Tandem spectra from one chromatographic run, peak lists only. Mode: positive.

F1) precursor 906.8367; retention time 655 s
mz	rel_int
158.9643	0.084
226.9500	1.000
294.9392	0.095
362.9276	0.438
430.9156	0.422
432.9168	0.056
498.8947	0.135
566.8835	0.127
634.8714	0.333
635.8572	0.060
636.8972	0.057
702.8639	0.286
703.8611	0.079
726.4957	0.058
770.8522	0.259
861.2725	0.065
873.0925	0.093
873.5889	0.087
880.2592	0.070
881.2856	0.059
903.1054	0.116
903.6321	0.070

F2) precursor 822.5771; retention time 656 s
mz	rel_int
90.9773	0.092
158.9638	0.248
216.9240	0.072
226.9255	0.087
226.9543	0.277
270.9810	0.074
430.9128	0.135
452.9521	0.068
547.9279	0.074
667.7906	0.070
725.5070	0.061
750.5110	0.063
758.0094	0.070
786.5170	0.100
802.5376	0.074
812.0164	0.065
814.4681	0.065
818.9271	0.063
820.2830	0.065
820.5453	0.135
821.0483	0.067
822.5715	1.000

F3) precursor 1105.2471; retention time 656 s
mz	rel_int
158.9619	0.102
200.9515	0.074
226.9515	1.000
256.9655	0.073
362.9251	0.333
365.1415	0.061
430.8754	0.061
430.9146	0.131
498.9092	0.100
562.8329	0.058
694.8262	0.058
702.8723	0.160
921.8644	0.065
966.7607	0.058
972.9459	0.060
974.7966	0.099
1076.7344	0.142
1076.8107	0.068
1077.2506	0.191
1077.3121	0.079
1102.2799	0.066
1105.2534	0.447

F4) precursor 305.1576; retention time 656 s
mz	rel_int
80.0535	0.032
82.9452	0.019
91.0549	0.107
158.9663	0.026
160.8717	0.022
168.0328	0.024
171.1133	0.016
176.1179	0.039
208.2045	0.035
212.2192	0.031
212.2387	0.019
213.2430	0.016
230.1218	0.020
235.0558	0.018
258.0106	0.022
287.1292	0.030
290.2409	0.021
303.1442	0.083
303.2741	0.028
305.1553	1.000

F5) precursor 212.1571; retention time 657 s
mz	rel_int
83.0875	0.055
130.0857	1.000
131.0833	0.052

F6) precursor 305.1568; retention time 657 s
mz	rel_int
80.0508	0.018
91.0510	0.034
92.0555	0.016
136.1080	0.012
150.9948	0.020
205.1348	0.018
205.1532	0.014
212.2432	0.046
221.1072	0.021
278.0410	0.018
303.1433	0.039
305.1573	1.000

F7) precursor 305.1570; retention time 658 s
mz	rel_int
91.0551	0.054
130.1572	0.016
212.2363	0.076
213.2555	0.026
245.1054	0.014
303.1394	0.039
305.1573	1.000

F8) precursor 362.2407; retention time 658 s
mz	rel_int
88.9583	0.011
90.9761	0.377
91.1041	0.010
91.9800	0.014
158.9637	0.285
159.9683	0.019
161.0196	0.019
215.0335	0.016
222.9792	0.011
226.9503	0.397
242.1488	0.013
243.0979	0.036
284.1864	0.011
284.2978	0.013
294.9476	0.020
295.1414	0.013
304.9844	0.016
344.2453	0.016
347.1694	0.014
359.7411	0.010
360.3571	0.019
362.2401	1.000

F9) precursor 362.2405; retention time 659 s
mz	rel_int
90.9771	0.319
91.9804	0.018
158.9639	0.397
159.9694	0.023
161.1110	0.013
191.0778	0.013
213.1572	0.014
226.9511	0.537
227.9561	0.023
268.2987	0.017
360.2434	0.012
360.3685	0.017
362.2418	1.000

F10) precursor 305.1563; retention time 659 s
mz	rel_int
81.0539	0.019
91.0530	0.020
177.0774	0.016
186.0205	0.019
206.1364	0.020
212.2372	0.052
237.0275	0.028
238.9504	0.021
246.0462	0.014
300.2124	0.013
303.1008	0.025
303.1435	0.033
305.1575	1.000

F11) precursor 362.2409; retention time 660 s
mz	rel_int
90.9765	0.239
158.9631	0.245
176.1464	0.008
176.9745	0.008
226.9510	0.286
227.9560	0.019
237.0926	0.009
244.0939	0.008
267.1339	0.013
295.1957	0.007
358.2086	0.007
358.7352	0.009
359.0465	0.014
360.1620	0.013
360.1906	0.009
360.2300	0.009
360.3652	0.023
362.2411	1.000

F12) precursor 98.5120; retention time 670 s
mz	rel_int
77.0007	0.044
77.9988	0.043
79.0204	0.039
87.0048	1.000
88.9536	0.039
90.9468	0.091
91.9459	0.059
96.0099	0.988

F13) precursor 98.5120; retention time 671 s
mz	rel_int
78.0019	0.027
86.9813	0.028
87.0044	0.645
88.0074	0.026
91.9465	0.023
95.0144	0.034
96.0093	1.000
97.0098	0.237

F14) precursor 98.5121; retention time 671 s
mz	rel_int
77.9975	0.059
86.0055	0.083
87.0040	1.000
88.0043	0.037
88.9519	0.040
89.9636	0.026
90.9475	0.072
91.1240	0.032
96.0087	0.616
97.0088	0.141

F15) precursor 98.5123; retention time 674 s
mz	rel_int
74.9500	0.022
77.9730	0.032
77.9993	0.132
86.0071	0.045
87.0044	0.856
90.9479	0.108
95.0118	0.053
96.0095	1.000
97.0099	0.094

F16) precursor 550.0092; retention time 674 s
mz	rel_int
95.0083	0.047
113.9599	0.077
115.9602	0.156
133.9453	0.048
133.9711	0.261
134.9689	0.051
151.9810	0.101
226.8897	0.058
246.9148	0.056
247.9322	0.073
248.9167	0.106
299.9272	0.048
337.1122	0.108
433.9363	0.052
471.4848	0.076
502.7584	0.056
525.9969	0.060
526.9941	1.000
527.4947	0.324
527.9940	0.084
528.9929	0.048
538.9857	0.086

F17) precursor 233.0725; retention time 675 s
mz	rel_int
105.0325	0.871
113.9611	0.341
114.9307	0.247
119.9725	0.306
121.1010	0.294
150.9723	0.259
166.9780	0.412
168.9230	0.294
174.0977	0.306
188.9205	0.777
193.9320	0.412
197.0123	0.588
202.9365	0.271
204.9417	0.283
210.9190	0.388
211.7805	0.506
211.9326	1.000
215.0341	0.495
220.9126	0.330
229.9327	0.247
229.9573	0.530
230.9145	0.259

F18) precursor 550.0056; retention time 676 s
mz	rel_int
115.9574	0.162
117.9600	0.060
133.9700	0.220
151.9790	0.070
166.9473	0.043
184.9556	0.066
232.9199	0.059
245.9330	0.040
247.9346	0.111
319.9328	0.054
321.9092	0.045
330.9763	0.051
337.1093	0.068
399.7995	0.045
464.8438	0.046
490.3413	0.043
525.9985	0.106
526.9962	1.000
527.4920	0.339
527.9872	0.087
536.9897	0.047
537.9868	0.045

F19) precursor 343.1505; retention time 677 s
mz	rel_int
105.0315	0.246
146.9783	0.048
163.0762	1.000
164.0441	0.056
164.0797	0.140
193.9317	0.078
242.8480	0.050
267.8319	0.065
276.8882	0.065
277.1827	0.060
285.0186	0.058
285.1140	0.050
285.8781	0.065
300.8726	0.056
302.3668	0.067
302.8722	0.063
306.8775	0.067
316.3677	0.114
320.8753	0.114
323.0717	0.050
328.8887	0.052
339.3568	0.056

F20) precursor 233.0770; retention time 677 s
mz	rel_int
102.9705	0.056
105.0464	0.073
132.9740	0.061
133.9711	0.061
141.9598	0.063
162.8991	0.056
170.9145	0.076
175.9165	0.040
182.9621	0.068
184.9289	0.063
186.9309	0.076
188.9275	0.172
190.9644	0.076
196.9749	0.066
210.9298	0.091
210.9606	0.051
211.9359	0.266
215.0221	0.084
224.9630	0.063
233.0794	1.000

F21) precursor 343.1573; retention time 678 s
mz	rel_int
105.0361	0.185
162.9684	0.070
163.0763	1.000
164.0432	0.070
168.9832	0.060
208.8592	0.079
230.8411	0.077
253.8809	0.087
259.0832	0.094
260.8652	0.067
270.8791	0.062
272.8794	0.062
275.8189	0.067
279.8700	0.062
296.8414	0.084
296.9354	0.101
304.2069	0.067
308.8704	0.084
319.3527	0.077
320.8729	0.065
322.8827	0.077
327.8307	0.070

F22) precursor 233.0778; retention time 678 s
mz	rel_int
105.0304	0.125
133.9771	0.041
148.9649	0.046
149.9381	0.041
150.9942	0.045
152.9030	0.045
167.9503	0.039
170.9115	0.113
180.9103	0.038
188.0056	0.053
188.9239	0.096
193.9297	0.060
197.0053	0.050
204.9236	0.038
209.2464	0.048
211.0203	0.038
211.9456	0.205
212.9325	0.051
218.0620	0.050
229.9136	0.053
230.8999	0.051
233.0765	1.000

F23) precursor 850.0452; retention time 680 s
mz	rel_int
186.9041	0.057
224.9830	0.063
238.9606	0.076
245.9386	0.110
268.9338	0.065
476.7763	0.076
484.9713	0.070
560.4253	0.110
606.7563	0.073
663.7720	0.063
675.9830	0.091
677.9673	0.060
680.8093	0.057
745.0906	0.076
772.6933	0.068
801.3540	0.076
807.9450	0.162
808.0056	1.000
808.0999	0.081
808.9264	0.070
809.0065	0.159
850.0558	0.324

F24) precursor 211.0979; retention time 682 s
mz	rel_int
84.9590	0.122
95.0864	0.069
105.0333	0.585
119.0519	0.050
127.0897	0.075
130.0740	0.050
133.0862	0.050
141.9592	0.110
142.0572	0.061
143.9942	0.052
147.0336	0.069
149.0606	1.000
150.0633	0.141
170.9193	0.058
185.9282	0.052
186.9233	0.055
188.9207	0.097
193.0890	0.055
193.9250	0.050
204.9731	0.061
208.9360	0.066
209.0050	0.061

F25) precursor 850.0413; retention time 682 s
mz	rel_int
232.9296	0.126
243.9382	0.087
245.9389	0.063
267.0128	0.084
337.0954	0.075
407.8495	0.066
408.7852	0.084
562.6442	0.063
563.9496	0.075
583.8446	0.084
636.9630	0.072
655.9351	0.063
675.8171	0.111
675.9836	0.153
698.2054	0.069
734.3912	0.093
755.3220	0.069
757.1538	0.090
763.1689	0.108
807.9985	1.000
808.9821	0.251
809.0215	0.177

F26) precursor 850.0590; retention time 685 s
mz	rel_int
207.9512	0.089
238.9630	0.070
243.9379	0.070
247.8318	0.077
248.9130	0.128
299.9270	0.070
482.0071	0.070
492.7653	0.070
503.9443	0.077
563.6594	0.089
588.7240	0.077
596.6901	0.073
655.9461	0.073
656.9885	0.121
675.9786	0.118
696.1697	0.073
725.6082	0.070
736.1609	0.077
787.2565	0.105
808.0076	1.000
808.9816	0.099
809.0109	0.096

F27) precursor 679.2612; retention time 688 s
mz	rel_int
142.9496	0.102
197.1518	0.086
216.0682	0.108
256.1614	0.077
337.0612	0.062
337.1091	0.318
338.1217	0.123
365.0857	0.056
365.1364	1.000
366.1326	0.083
455.1320	0.065
482.7470	0.074
483.8780	0.068
488.8817	0.074
506.8047	0.062
525.7137	0.059
576.5934	0.074
587.7853	0.099
596.2885	0.074
598.6685	0.065
638.4705	0.068
643.2806	0.068

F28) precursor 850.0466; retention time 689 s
mz	rel_int
246.9147	0.040
389.9925	0.046
543.9665	0.053
549.6260	0.042
575.7287	0.042
583.1942	0.046
583.9759	0.074
590.7391	0.057
591.5757	0.044
600.8748	0.055
643.6158	0.059
643.6814	0.040
656.9815	0.059
657.7684	0.042
675.8289	0.049
675.9648	0.086
732.1423	0.044
761.8368	0.048
769.0603	0.057
808.0061	1.000
809.0099	0.184
850.0453	0.217

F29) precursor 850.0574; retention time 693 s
mz	rel_int
105.0354	0.072
261.1176	0.070
307.9759	0.078
337.1010	0.075
449.9630	0.072
493.9573	0.090
523.9322	0.072
544.1652	0.081
604.6360	0.070
641.3676	0.122
662.1900	0.093
675.7959	0.070
675.9805	0.290
684.1364	0.090
721.5245	0.075
755.7989	0.081
808.0030	1.000
808.9402	0.093
808.9905	0.203
809.9017	0.096
827.0654	0.116
850.0500	0.316

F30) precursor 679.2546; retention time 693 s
mz	rel_int
212.0718	0.099
337.0523	0.078
337.1131	0.273
353.3573	0.081
361.8140	0.061
365.1347	1.000
365.8687	0.048
366.1400	0.083
409.9478	0.056
422.7938	0.048
502.7113	0.121
514.7573	0.053
516.6851	0.053
558.7703	0.051
566.9500	0.051
596.7090	0.091
601.4166	0.083
614.9918	0.063
615.5214	0.048
620.7404	0.073
625.0037	0.063
649.7235	0.056

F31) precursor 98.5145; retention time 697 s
mz	rel_int
77.9829	0.058
77.9985	0.043
86.0073	0.060
87.0034	0.430
88.0053	0.111
90.9437	0.049
95.8843	0.030
96.0099	1.000
97.0081	0.062

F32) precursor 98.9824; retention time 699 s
mz	rel_int
77.9987	0.066
87.0038	0.424
96.0085	0.525
97.0086	0.042
98.9837	1.000

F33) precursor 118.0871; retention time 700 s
mz	rel_int
76.9229	0.048
78.9940	0.039
94.9417	0.089
108.9596	0.119
118.0862	1.000

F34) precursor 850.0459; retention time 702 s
mz	rel_int
90.9690	0.071
173.9869	0.078
175.9915	0.068
226.9347	0.095
247.9101	0.098
261.0746	0.081
266.9276	0.081
503.9652	0.068
508.2434	0.085
563.9708	0.237
572.6323	0.075
589.8806	0.075
633.0909	0.095
675.9963	0.071
706.6442	0.071
711.1890	0.071
718.4202	0.075
782.3994	0.078
790.7737	0.071
807.9091	0.078
807.9999	1.000
809.0020	0.261

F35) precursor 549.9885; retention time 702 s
mz	rel_int
115.9582	0.407
133.9701	0.271
151.9830	0.139
184.9518	0.109
233.0730	0.301
245.9579	0.083
256.9639	0.079
271.9401	0.083
337.1039	1.000
338.1110	0.430
350.7575	0.076
359.0143	0.083
400.0761	0.079
411.7137	0.093
450.8166	0.109
480.9927	0.113
488.0383	0.109
526.9932	0.904
527.4855	0.182
527.9816	0.268
537.0046	0.358
546.9733	0.083

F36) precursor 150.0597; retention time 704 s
mz	rel_int
90.9063	0.086
94.0367	0.093
104.8743	0.101
105.0338	1.000
135.1028	0.751
136.9695	0.086
140.9467	0.113
144.9672	0.117
150.0622	0.650

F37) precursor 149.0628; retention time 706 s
mz	rel_int
77.0383	0.016
98.9892	0.013
105.0339	0.188
116.9738	0.012
120.0789	0.013
120.9641	0.009
126.9717	0.008
131.0102	0.015
135.1032	0.054
140.9484	0.020
149.0593	1.000

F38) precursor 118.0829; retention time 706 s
mz	rel_int
74.9512	0.640
76.9326	0.340
94.9421	1.000
113.9607	0.640

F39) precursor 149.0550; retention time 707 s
mz	rel_int
77.0363	0.061
105.0337	1.000
117.9816	0.113
120.9672	0.058
130.0890	0.084
135.1053	0.280
138.0322	0.075
146.0348	0.101
146.9067	0.064

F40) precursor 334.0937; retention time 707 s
mz	rel_int
105.0335	0.129
149.0587	1.000
150.0629	0.132
278.8785	0.020
279.0623	0.021
300.1074	0.028
330.8463	0.027

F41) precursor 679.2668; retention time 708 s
mz	rel_int
146.9974	0.058
223.0395	0.053
281.2483	0.045
317.0529	0.055
336.7759	0.053
337.0984	0.434
338.1084	0.110
365.1343	1.000
366.1407	0.238
367.1441	0.058
378.7980	0.053
387.9138	0.088
399.0639	0.070
414.1976	0.065
473.8077	0.045
481.8609	0.053
489.7484	0.063
512.3568	0.053
556.8199	0.040
596.6138	0.040
640.5573	0.070
661.0443	0.043

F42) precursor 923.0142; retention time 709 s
mz	rel_int
229.9223	0.052
247.9315	0.157
248.9166	0.040
250.9131	0.084
319.9331	0.089
321.9304	0.188
341.9322	0.052
342.9183	0.047
433.9393	0.063
453.9514	0.070
543.9601	0.037
545.9511	0.065
563.9664	0.041
565.9607	0.155
657.9818	0.061
675.9886	0.041
677.9760	0.353
678.9715	0.094
789.9893	0.531
790.9929	0.102
807.9990	0.050
923.0126	1.000

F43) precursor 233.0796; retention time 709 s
mz	rel_int
105.0359	0.065
113.9613	0.079
173.9801	0.049
179.0779	0.056
180.9115	0.042
210.9463	0.051
229.9104	0.068
233.0758	1.000

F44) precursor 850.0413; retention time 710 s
mz	rel_int
227.9263	0.057
230.9184	0.073
234.0891	0.068
267.9383	0.068
365.1275	0.065
403.0002	0.063
433.0393	0.076
480.7068	0.068
480.7765	0.063
523.0073	0.057
533.7482	0.070
564.6984	0.057
675.9828	0.136
689.8232	0.076
696.0006	0.094
700.0730	0.068
784.2774	0.081
797.2534	0.068
807.9274	0.091
808.0039	1.000
809.0176	0.104
850.0375	0.274

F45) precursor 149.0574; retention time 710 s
mz	rel_int
99.0036	0.017
105.0327	0.151
107.9529	0.015
122.0180	0.021
131.9981	0.025
134.0933	0.015
135.1036	0.083
142.9905	0.021
149.0599	1.000

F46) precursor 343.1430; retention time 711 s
mz	rel_int
105.0324	0.115
149.0603	0.078
163.0749	1.000
164.0776	0.157
171.0820	0.027
212.9842	0.032
252.0378	0.027
254.0006	0.024
274.8641	0.023
277.1627	0.022
279.9589	0.027
314.9081	0.026
315.0528	0.022
329.8902	0.022
333.8829	0.021
339.8139	0.021

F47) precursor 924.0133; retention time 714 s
mz	rel_int
247.9316	0.033
565.9631	0.028
677.9780	0.063
789.9899	0.110
922.0103	1.000
924.0151	0.030

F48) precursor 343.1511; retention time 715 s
mz	rel_int
91.0505	0.036
105.0343	0.462
163.0735	1.000
164.0798	0.171
188.9964	0.041
215.0205	0.038
221.0852	0.030
224.8252	0.029
232.9118	0.045
238.9929	0.043
244.9547	0.046
252.9440	0.038
257.8998	0.038
261.0830	0.041
264.9975	0.036
283.0311	0.030
284.8661	0.045
290.8628	0.038
318.8781	0.046
322.9623	0.050
326.9938	0.043
341.2731	0.032

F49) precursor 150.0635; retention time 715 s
mz	rel_int
78.0420	0.130
89.0578	0.173
95.0459	0.290
105.0081	0.197
105.0340	0.815
105.0720	0.154
106.0388	0.272
113.9623	0.173
132.0007	0.272
135.1019	0.704
140.9531	0.160
150.0634	1.000

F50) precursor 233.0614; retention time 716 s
mz	rel_int
105.0326	1.000
117.0704	0.452
159.0084	0.562
159.9691	0.342
166.9456	0.370
169.9261	0.288
193.9369	0.274
206.9402	0.356
209.0661	0.521
210.0665	0.397
211.9376	0.616
215.0214	0.973
215.9606	0.534
216.9329	0.274
218.0729	0.521
221.0735	0.411

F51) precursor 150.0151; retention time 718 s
mz	rel_int
97.0073	0.085
105.0342	1.000
106.0315	0.201
118.0157	0.180
133.9261	0.100
135.1012	0.296
139.9822	0.185
144.9839	0.138
150.0147	0.217

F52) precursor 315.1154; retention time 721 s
mz	rel_int
105.0330	0.124
149.0589	1.000
150.0604	0.131

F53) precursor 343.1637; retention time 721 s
mz	rel_int
91.0490	0.058
105.0310	0.147
106.0344	0.054
149.0586	0.025
163.0760	1.000
164.0809	0.114
165.0768	0.030
205.1240	0.039
224.9165	0.035
256.8508	0.039
265.1716	0.044
267.8450	0.028
272.8503	0.046
324.8462	0.033
337.1707	0.033

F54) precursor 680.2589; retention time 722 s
mz	rel_int
210.9272	0.061
334.8391	0.047
336.9893	0.079
337.1017	1.000
338.1062	0.211
365.1319	0.746
366.1312	0.246
368.1405	0.050
407.8825	0.056
414.0378	0.067
429.2745	0.058
484.7870	0.053
493.7114	0.056
496.8057	0.102
516.2450	0.085
534.9636	0.058
549.6357	0.058
573.9118	0.111
584.8938	0.050
610.8878	0.061
626.9594	0.061
637.3269	0.061

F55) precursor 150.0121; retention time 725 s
mz	rel_int
77.0398	0.086
95.0492	0.245
105.0325	1.000
106.0333	0.167
122.0128	0.062
126.9729	0.074
128.0196	0.078
132.0128	0.082
135.1024	0.311
150.0141	0.280

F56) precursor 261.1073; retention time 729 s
mz	rel_int
130.0009	0.054
133.9898	0.080
206.8977	0.054
218.9613	0.054
221.9880	0.060
223.0363	0.089
238.9416	0.077
240.9066	0.086
242.9062	0.054
249.9955	0.101
258.0527	0.083
261.1090	1.000

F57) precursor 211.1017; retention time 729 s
mz	rel_int
105.0333	0.471
106.0341	0.134
135.9516	0.109
149.0585	1.000
150.0639	0.074
170.9177	0.054
175.0776	0.103
183.0107	0.097
186.9254	0.077
188.9321	0.071
193.0562	0.049
193.1617	0.069
197.0117	0.046
199.0451	0.080
211.0992	0.066

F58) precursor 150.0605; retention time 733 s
mz	rel_int
77.0333	0.079
93.0712	0.108
105.0332	0.866
106.0248	0.108
135.1097	0.579
150.0624	1.000

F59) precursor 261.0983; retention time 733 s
mz	rel_int
105.0337	0.550
113.0620	1.000
149.1296	0.550
182.9118	0.525
228.9298	0.525
229.9132	0.525
244.9357	0.525

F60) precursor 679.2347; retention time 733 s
mz	rel_int
150.0683	0.061
273.1122	0.070
289.0187	0.063
329.1496	0.053
337.1017	0.601
337.3954	0.058
338.0624	0.111
338.1084	0.184
365.1359	1.000
366.1343	0.167
367.1479	0.053
417.0504	0.051
432.8300	0.051
483.7964	0.065
507.7460	0.051
512.9067	0.058
539.9542	0.048
583.0424	0.051
592.5215	0.048
623.4780	0.056
636.8777	0.058
644.5546	0.087

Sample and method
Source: Homo sapiens
Acquired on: maXis
Preparation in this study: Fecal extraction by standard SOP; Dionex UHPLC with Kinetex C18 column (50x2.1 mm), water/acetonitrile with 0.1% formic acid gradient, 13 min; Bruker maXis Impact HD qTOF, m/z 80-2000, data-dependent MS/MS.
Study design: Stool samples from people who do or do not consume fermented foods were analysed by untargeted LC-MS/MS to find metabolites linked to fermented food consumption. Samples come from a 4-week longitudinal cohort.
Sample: material: feces
Title: Danone fermentation study
Repository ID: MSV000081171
